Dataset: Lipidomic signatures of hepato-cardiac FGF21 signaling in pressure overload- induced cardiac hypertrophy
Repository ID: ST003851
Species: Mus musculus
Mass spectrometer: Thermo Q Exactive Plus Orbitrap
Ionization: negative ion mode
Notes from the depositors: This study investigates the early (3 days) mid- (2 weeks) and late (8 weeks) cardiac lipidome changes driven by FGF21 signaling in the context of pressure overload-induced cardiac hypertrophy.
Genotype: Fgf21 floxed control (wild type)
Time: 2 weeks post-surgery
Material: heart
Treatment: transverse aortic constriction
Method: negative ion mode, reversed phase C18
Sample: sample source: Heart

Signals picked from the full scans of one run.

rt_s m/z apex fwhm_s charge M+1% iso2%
837 848.619 6.8e4 4 - - -
838 786.603 2.9e5 6 1 52 -
838 808.624 2.6e5 4 1 57 -
838 198.864 2.2e5 10 - - -
838 244.897 1.2e5 9 - - -
838 217.878 8.8e4 9 - - -
839 259.901 1.7e5 11 - - -
839 1055.734 1.6e5 5 - - -
839 202.856 1.3e5 9 - - -
839 256.906 7.2e4 10 - - -
839 389.006 7.1e4 61 - - -
839 161.912 7.0e4 12 - - -
839 812.619 6.9e4 5 - - -
839 859.664 2.3e5 3 1 47 -
839 243.953 1.3e5 11 - - -
839 783.612 1.2e5 7 - - -
840 846.661 2.8e5 11 1 54 -
840 832.626 2.5e5 5 1 60 -
840 818.598 1.7e5 3 - - -
840 199.850 1.5e5 10 - - -
840 219.832 1.3e5 11 - - -
840 215.845 1.3e5 13 - - -
840 891.691 1.0e5 3 - - -
840 401.881 9.7e4 10 - - -
840 245.004 7.2e4 13 - - -
840 601.031 7.1e4 54 - - -
841 893.668 2.8e5 4 1 62 -
843 746.593 2.8e5 5 1 38 -
843 1018.743 2.4e5 4 1 81 -
843 670.573 1.4e5 3 - - -
843 790.588 1.3e5 3 1 58 -
843 691.568 9.3e4 7 1 64 -
843 732.525 8.9e4 3 - - -
843 848.696 3.1e5 5 1 30 -
843 962.688 2.3e5 5 1 67 24
843 900.672 2.2e5 6 1 57 -
844 732.593 1.3e5 4 1 54 -
844 206.942 1.1e5 116 - - -
845 885.708 3.2e5 4 1 58 21
845 341.004 1.3e5 87 - - -
845 162.998 9.9e4 68 - - -
845 187.106 6.5e4 62 - - -
846 799.661 3.3e5 7 1 66 23
846 515.015 8.0e4 49 - - -
847 862.655 3.3e5 9 1 55 16
847 799.673 3.3e5 5 1 44 23
847 1007.623 3.3e5 8 - - -
847 1000.739 2.5e5 6 1 74 -
847 255.026 8.6e4 67 - - -
847 931.622 7.3e4 7 - - -
847 284.997 7.3e4 32 - - -
847 315.008 7.1e4 106 - - -
848 808.624 2.3e5 7 1 68 -
848 455.014 1.0e5 59 - - -
848 813.623 8.2e4 4 - - -
848 331.003 6.9e4 65 - - -
848 559.041 6.7e4 47 - - -
849 782.607 2.7e5 6 - - -
849 714.608 1.6e5 3 - - -
849 371.015 9.1e4 69 - - -
849 625.050 6.7e4 96 - - -
849 1026.755 2.0e5 6 1 65 27
849 654.605 1.5e5 4 - - -
849 781.615 9.2e4 7 - - -
850 872.640 2.9e5 17 - - -
851 204.940 2.9e5 114 - - -
851 190.887 6.7e4 62 - - -
852 1033.749 1.6e5 6 1 53 -
852 212.997 8.1e4 12 - - -
852 771.640 2.4e5 4 1 35 -
852 373.011 1.6e5 66 - - -
852 176.997 1.0e5 57 - - -
852 353.005 8.7e4 249 - - -
852 245.004 6.9e4 14 - - -
854 1076.770 3.0e5 5 1 66 25
854 812.609 2.1e5 6 1 44 -
854 804.604 1.9e5 4 - - -
854 938.687 1.9e5 7 1 52 -
854 355.020 1.7e5 79 - - -
854 873.644 1.6e5 14 - - -
854 746.541 1.5e5 4 - - -
854 336.994 8.1e4 35 - - -
854 589.032 8.1e4 24 - - -
854 301.012 7.3e4 38 - - -
854 264.991 6.8e4 87 - - -
855 226.994 1.5e5 245 - - -
855 273.017 1.4e5 66 - - -
855 774.603 1.1e5 3 - - -
855 541.031 8.6e4 25 - - -
855 591.048 7.5e4 54 - - -
855 563.034 7.5e4 57 - - -
855 513.036 6.7e4 48 - - -
855 620.601 3.5e5 3 - - -
855 156.980 3.3e5 15 - - -
855 778.588 3.1e5 4 1 40 -
855 620.590 1.9e5 3 - - -
855 250.995 1.6e5 67 - - -
855 784.623 1.6e5 6 - - -
855 204.989 8.2e4 69 - - -
855 295.001 8.0e4 48 - - -
